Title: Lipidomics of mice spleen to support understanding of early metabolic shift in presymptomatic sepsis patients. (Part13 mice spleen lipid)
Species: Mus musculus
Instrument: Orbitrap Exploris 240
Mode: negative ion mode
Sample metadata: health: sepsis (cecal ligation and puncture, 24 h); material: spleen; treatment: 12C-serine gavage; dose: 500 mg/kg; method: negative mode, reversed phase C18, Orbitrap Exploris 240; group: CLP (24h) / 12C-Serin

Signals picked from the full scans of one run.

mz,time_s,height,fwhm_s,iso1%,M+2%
261.070,44,3.3e5,4,-,-
210.884,44,1.8e5,3,-,-
400.859,44,1.5e5,3,-,-
212.882,44,1.4e5,3,-,-
374.245,44,1.1e6,3,21,-
420.250,44,1.0e6,3,31,-
323.969,44,9.6e5,5,11,47
269.131,44,8.2e5,3,15,-
373.045,44,5.1e5,5,-,-
317.037,44,4.1e5,3,-,-
351.034,44,3.6e5,4,-,-
304.958,44,3.6e5,4,-,-
488.237,44,3.5e5,3,-,-
299.027,44,3.3e5,5,-,-
267.002,44,3.2e5,5,-,-
295.091,44,2.6e5,3,-,-
267.096,44,2.6e5,3,-,-
379.069,44,2.1e5,4,-,-
353.233,44,2.1e5,3,-,-
353.031,44,2.0e5,4,-,-
269.000,44,1.9e5,4,-,-
469.059,44,1.8e5,3,-,-
353.013,44,1.7e5,3,-,-
558.119,44,1.6e5,3,-,-
277.145,44,1.4e5,3,-,-
226.007,45,8.8e5,3,-,-
315.058,45,8.1e5,4,-,-
325.184,45,8.0e5,4,23,-
538.061,45,7.6e5,5,42,75
421.226,45,7.1e5,3,-,-
661.250,45,6.5e5,2,-,-
203.087,45,6.3e5,8,-,-
529.166,45,6.2e5,3,31,-
351.074,45,5.7e5,3,-,-
227.004,45,5.3e5,3,-,-
339.200,45,5.3e5,3,-,-
395.005,45,4.5e5,3,-,-
449.173,45,4.4e5,3,-,-
493.242,45,4.0e5,12,28,-
487.112,45,3.3e5,3,-,-
459.202,45,3.0e5,4,-,-
277.184,45,2.6e5,3,-,-
677.222,45,2.6e5,4,55,-
351.217,45,2.5e5,4,-,-
397.002,45,2.5e5,3,-,-
548.090,45,2.4e5,3,-,-
381.950,45,2.2e5,4,-,-
382.949,45,2.1e5,6,-,-
293.178,45,1.9e5,6,-,-
291.200,45,1.8e5,5,-,-
378.950,45,1.7e5,5,-,-
393.084,45,1.7e5,3,-,-
201.071,45,1.5e5,5,-,-
231.931,45,1.3e5,4,-,-
508.876,45,1.3e5,12,-,-
240.059,46,6.4e5,4,-,-
241.057,46,6.1e5,3,-,-
574.038,46,6.1e5,5,33,94
404.150,46,3.7e5,4,-,-
384.950,46,3.6e5,3,-,-
339.056,46,3.4e5,5,-,-
338.984,46,2.8e5,5,-,-
475.197,46,2.6e5,3,-,-
375.024,46,2.5e5,4,-,-
203.074,46,2.4e5,7,-,-
578.034,46,1.9e5,4,-,-
261.107,46,1.3e5,4,-,-
433.964,46,8.6e5,5,23,19
321.982,46,7.4e5,6,-,-
405.011,46,6.8e5,5,22,-
381.987,46,5.7e5,6,22,-
459.980,46,3.2e5,5,-,-
429.050,46,1.6e5,5,-,-
387.959,46,1.3e5,3,-,-
431.027,47,1.0e6,3,27,11
423.936,47,7.4e5,4,24,41
297.153,47,6.7e5,5,16,-
608.036,47,6.1e5,5,41,26
530.043,47,5.5e5,5,37,-
261.115,47,5.0e5,4,-,-
365.090,47,4.2e5,4,-,-
449.951,47,3.6e5,3,-,-
328.955,47,3.3e5,4,-,-
322.982,47,2.8e5,5,-,-
301.006,47,2.8e5,3,-,-
451.969,47,2.4e5,5,-,-
476.012,47,2.0e5,5,-,-
361.929,47,1.7e5,5,-,-
330.953,47,1.7e5,5,-,-
423.016,47,1.3e5,3,-,-
227.495,47,1.2e5,8,-,-
371.065,48,7.1e5,5,25,16
293.087,48,6.4e5,4,-,-
371.958,48,5.6e5,5,15,-
327.034,48,4.9e5,6,23,56
399.035,48,4.6e5,5,21,-
396.959,48,4.5e5,3,-,-
367.918,48,4.2e5,5,-,-
377.947,48,3.6e5,6,-,-
371.041,48,3.0e5,4,-,-
505.048,48,2.1e5,3,-,-
386.931,48,2.1e5,5,-,-
386.980,48,1.7e5,5,-,-
400.945,48,1.6e5,5,-,-
398.036,48,1.6e5,6,-,-
444.988,48,1.4e5,4,-,-
310.870,48,1.3e5,26,-,-
400.972,48,1.3e5,5,-,-
369.080,48,1.3e5,5,-,-
390.985,48,1.3e5,3,-,-
549.090,49,9.6e5,3,42,-
568.015,49,8.7e5,3,48,64
493.063,49,2.0e5,3,-,-
429.987,50,6.6e5,3,20,12
451.016,50,6.5e5,3,23,17
415.086,50,6.0e5,3,16,-
603.991,50,4.5e5,3,56,90
285.065,50,4.3e5,3,-,-
417.046,50,3.5e5,3,-,-
469.941,50,3.3e5,4,-,-
413.924,50,3.2e5,4,-,-
391.963,50,3.1e5,3,-,-
283.066,50,2.8e5,3,-,-
401.993,50,2.7e5,3,26,-
403.895,50,2.6e5,3,-,-
459.912,50,2.3e5,4,-,-
469.021,50,2.1e5,3,-,-
461.909,50,2.1e5,3,-,-
417.961,50,1.8e5,6,-,-
434.010,50,1.7e5,3,-,-
367.987,50,1.7e5,5,-,-
393.961,50,1.6e5,3,-,-
612.024,50,1.6e5,3,62,-
445.041,50,1.5e5,3,-,-
432.936,50,1.3e5,3,-,-
565.012,50,1.2e5,8,-,-
444.041,50,1.2e5,3,-,-
487.993,50,6.5e5,7,35,19
399.901,50,6.2e5,4,28,97
682.056,50,2.1e5,3,-,-
407.933,50,2.0e5,5,42,-
477.964,51,8.6e5,6,33,50
309.174,51,7.4e5,3,-,-
325.996,51,5.3e5,3,-,-
530.086,51,5.3e5,3,-,-
511.162,51,5.1e5,3,40,-
336.025,51,4.6e5,3,-,-
414.995,51,2.6e5,3,-,-
568.267,51,2.4e5,4,-,-
346.054,51,2.1e5,3,-,-
494.108,51,1.8e5,4,-,-
327.993,52,2.8e5,3,-,-
311.169,52,1.1e6,5,20,-
652.063,52,9.8e5,3,46,41
623.109,52,4.9e5,3,-,-
642.033,52,4.5e5,3,59,66
445.060,52,2.3e5,10,43,-
604.106,52,1.4e5,3,-,-
441.937,53,7.3e5,4,28,10
451.966,53,6.8e5,4,25,-
313.078,53,6.6e5,4,24,-
497.954,53,6.0e5,4,33,49
299.026,53,5.7e5,5,29,-
606.056,53,5.4e5,4,49,44
473.054,53,5.0e5,3,35,19
507.983,53,4.5e5,4,30,-
460.950,53,3.2e5,5,26,57
396.001,53,3.2e5,4,-,-
401.052,53,3.1e5,3,38,77
421.226,53,2.8e5,4,-,-
651.123,53,2.6e5,3,54,-
433.042,53,2.3e5,3,-,-
697.127,53,2.2e5,3,66,-
716.052,53,2.2e5,4,-,-
544.268,53,1.9e5,3,-,-
678.082,53,1.9e5,3,-,-
480.031,53,1.9e5,2,-,-
472.056,53,1.4e5,4,-,-
756.074,53,1.3e5,4,-,-
445.976,53,7.2e5,4,24,-
470.978,53,5.8e5,4,39,27
297.047,53,4.6e5,5,-,-
479.029,53,3.6e5,4,-,-
456.005,53,3.2e5,4,-,-
525.988,53,3.0e5,4,30,-
497.034,53,2.6e5,5,-,-
491.979,53,1.7e5,3,-,-
402.974,53,1.3e5,2,-,-
535.019,53,1.3e5,4,-,-
540.001,53,1.2e5,5,-,-
291.200,53,1.2e5,6,-,-
353.200,54,4.4e5,3,-,-
666.059,55,7.8e5,3,38,39
489.014,55,3.9e5,3,28,-
210.012,55,1.8e5,4,-,-
389.977,55,1.2e5,5,-,-
423.927,55,9.8e5,4,28,79
397.226,55,2.4e5,3,-,-
205.840,55,2.2e5,14,-,-
431.961,55,1.7e5,3,-,-
456.962,55,1.6e5,3,-,-
211.010,55,1.3e5,3,-,-
473.073,57,1.8e5,5,-,-
325.184,58,1.1e6,5,18,-
293.179,58,6.1e5,3,14,-
335.190,58,1.8e5,3,-,-
501.099,59,5.8e5,5,34,-
233.155,59,1.3e5,5,-,-
553.981,60,1.7e5,6,-,-
489.050,61,8.3e5,3,39,23
538.315,61,5.5e5,6,27,-
533.059,61,3.6e5,5,-,-
474.995,61,1.8e5,11,-,-
499.945,61,1.6e5,3,-,-
552.984,61,1.5e5,5,-,-
217.866,61,1.3e5,9,-,-
219.845,61,5.2e5,10,-,-
507.975,61,5.0e5,3,37,58
562.012,61,3.2e5,5,56,28
518.003,61,3.2e5,4,-,-
359.084,61,2.4e5,4,-,-
519.006,61,2.1e5,5,37,-
493.922,61,1.3e5,4,-,-
256.955,62,7.6e5,33,-,-
221.025,62,3.7e5,12,-,-
475.053,62,1.7e5,5,-,-
654.235,62,1.5e5,3,-,-
229.874,62,1.3e5,11,-,-
204.974,62,1.3e5,12,-,-
225.897,62,1.3e5,12,-,-
239.949,62,1.3e5,9,-,-
533.998,63,8.4e5,3,37,17
656.317,63,3.4e5,3,-,-
718.288,63,2.8e5,4,-,-
477.050,63,2.8e5,3,-,-
295.228,63,2.3e5,4,-,-
756.074,63,2.1e5,3,-,-
346.018,63,1.4e5,32,-,-
517.935,63,4.8e5,3,30,-
870.047,63,3.1e5,3,-,-
527.964,63,2.4e5,3,-,-
754.094,63,2.2e5,3,-,-
425.053,64,8.0e5,4,37,64
203.087,64,6.5e5,4,-,-
203.074,64,2.2e5,5,-,-
201.071,64,1.7e5,4,-,-
343.227,64,1.4e5,4,-,-
571.973,65,1.0e6,5,45,55
582.002,65,9.4e5,4,46,28
553.048,65,7.4e5,4,31,27
519.995,65,7.1e5,5,38,-
845.165,65,6.7e5,3,73,69
864.089,65,6.5e5,3,59,88
814.060,65,6.3e5,3,-,-
530.024,65,5.5e5,5,50,-
547.073,65,4.8e5,5,43,23
470.019,65,4.4e5,3,22,-
614.346,65,4.3e5,3,-,-
632.318,65,3.4e5,3,-,-
816.059,65,3.2e5,3,-,-
694.288,65,3.0e5,3,-,-
475.071,65,2.9e5,5,50,81
519.078,65,2.9e5,4,53,-
571.054,65,2.5e5,5,-,-
784.993,65,2.0e5,3,-,-
499.907,65,2.0e5,5,-,-
357.013,65,2.0e5,3,-,-
624.049,65,1.8e5,3,-,-
423.074,65,1.4e5,3,-,-
507.939,65,7.8e5,5,33,57
517.969,65,6.2e5,3,36,17
319.228,65,5.9e5,5,-,-
832.113,65,4.0e5,3,-,-
544.997,65,4.0e5,5,52,21
497.910,65,2.9e5,5,-,-
534.968,65,2.8e5,5,40,45
546.074,65,2.6e5,4,-,-
600.007,65,2.6e5,5,43,-
630.236,65,2.4e5,3,37,-
568.265,65,2.2e5,3,-,-
827.119,65,2.0e5,3,-,-
549.010,65,1.6e5,5,-,-
565.998,65,1.5e5,3,-,-
478.068,65,1.5e5,4,-,-
515.958,66,6.2e5,7,37,-
339.200,66,4.7e5,7,19,-
337.206,66,2.7e5,3,-,-
221.155,66,2.7e5,2,-,-
476.278,67,7.8e5,3,19,-
526.294,68,5.2e5,3,30,-
533.058,68,4.1e5,7,33,24
562.012,68,3.2e5,5,37,24
551.983,68,3.0e5,7,43,56
609.038,70,2.5e5,3,48,33
381.231,70,1.4e5,3,-,-
590.346,71,5.1e5,4,39,-
255.822,71,1.6e5,18,-,-
554.288,71,2.3e5,3,38,-
257.819,72,1.5e5,18,-,-
297.047,73,2.0e5,4,25,11
217.866,73,1.6e5,17,-,-
205.840,73,3.1e5,17,-,-
502.294,74,1.8e5,4,24,-
607.077,74,1.8e5,5,45,39
626.002,74,1.6e5,5,52,67
636.031,74,1.4e5,4,43,34
549.053,75,2.7e5,3,42,36
215.868,75,2.4e5,19,-,-
283.031,75,4.8e5,4,-,-
557.955,75,1.2e5,5,42,60
518.004,76,7.6e5,4,39,-
497.946,76,7.1e5,4,35,84
501.940,76,2.0e5,3,30,-
219.845,77,6.0e5,18,-,-
489.278,77,1.5e5,3,28,-
207.837,77,2.6e5,17,-,-
221.842,78,4.0e5,18,-,-
228.960,78,1.2e5,28,-,-
616.362,79,3.3e5,4,38,-
341.049,80,3.2e5,19,13,-
489.259,80,2.7e5,3,31,-
255.233,80,1.6e5,3,-,-
587.960,81,9.8e5,3,43,89
210.950,81,9.5e5,31,-,-
579.063,81,8.0e5,3,36,27
499.072,81,6.8e5,3,40,55
436.059,81,6.3e5,3,22,35
426.031,81,5.8e5,3,24,63
563.069,81,5.5e5,3,50,33
463.095,81,4.7e5,3,-,-
597.988,81,4.0e5,3,46,42
299.002,81,2.7e5,19,-,-
571.972,81,2.3e5,5,46,65
551.069,81,2.0e5,3,31,-
446.088,81,1.9e5,3,-,-
204.974,81,1.8e5,18,-,-
818.179,81,1.8e5,2,-,-
207.976,81,1.8e5,18,-,-
549.988,81,1.4e5,3,-,-
593.024,81,1.4e5,3,51,-
592.022,81,1.2e5,3,-,-
298.047,81,3.4e5,6,-,-
608.318,81,3.1e5,5,27,-
581.996,81,2.9e5,4,40,-
515.956,81,2.5e5,6,31,-
670.288,81,2.5e5,5,37,-
591.954,81,2.2e5,4,39,22
480.309,81,2.1e5,4,19,-
519.996,81,2.0e5,6,36,-
544.997,81,1.8e5,5,40,27
742.182,81,1.6e5,3,45,-
904.111,81,1.6e5,3,73,80
738.275,81,1.4e5,4,-,-
475.071,81,1.3e5,5,-,-
493.242,82,3.7e5,33,30,-
511.962,82,1.1e6,6,35,80
528.309,82,7.4e5,4,40,12
549.017,82,2.1e5,4,35,-
229.874,82,1.3e5,19,-,-
581.957,83,9.8e5,3,42,56
591.986,83,3.7e5,2,53,-
571.929,83,3.6e5,3,-,-
573.926,83,3.3e5,3,32,-
493.133,83,2.1e5,3,-,-
902.132,84,4.1e5,2,76,-
447.064,84,5.9e5,4,43,18
225.008,84,3.1e5,5,-,-
299.043,84,2.5e5,6,-,-
674.026,84,2.4e5,6,-,-
663.997,84,2.3e5,6,50,-
641.376,84,2.0e5,5,-,-
594.014,85,7.5e5,6,49,-
203.087,85,7.3e5,5,-,-
656.021,85,7.0e5,5,68,44
590.978,85,6.3e5,6,-,-
551.087,85,5.4e5,5,37,18
974.155,85,5.0e5,3,74,-
604.043,85,4.5e5,5,-,-
593.097,85,4.1e5,5,-,-
594.098,85,2.8e5,5,-,-
203.074,85,2.5e5,5,-,-
640.017,85,2.4e5,6,38,-
572.384,85,2.3e5,5,-,-
649.986,85,2.2e5,5,-,-
1020.159,85,2.0e5,3,77,68
630.989,85,1.8e5,4,-,-
629.988,85,1.7e5,5,-,-
703.349,85,1.6e5,4,-,-
592.362,85,1.4e5,5,-,-
607.007,85,1.3e5,4,-,-
619.116,85,1.2e5,5,-,-
497.092,86,9.5e5,4,39,50
627.067,86,9.5e5,5,55,47
241.057,86,9.5e5,4,-,-
225.025,86,7.9e5,4,-,-
509.100,86,7.4e5,3,45,26
621.092,86,6.5e5,6,58,34
621.957,86,5.3e5,6,-,-
549.090,86,4.8e5,5,41,-
507.121,86,4.5e5,3,29,-
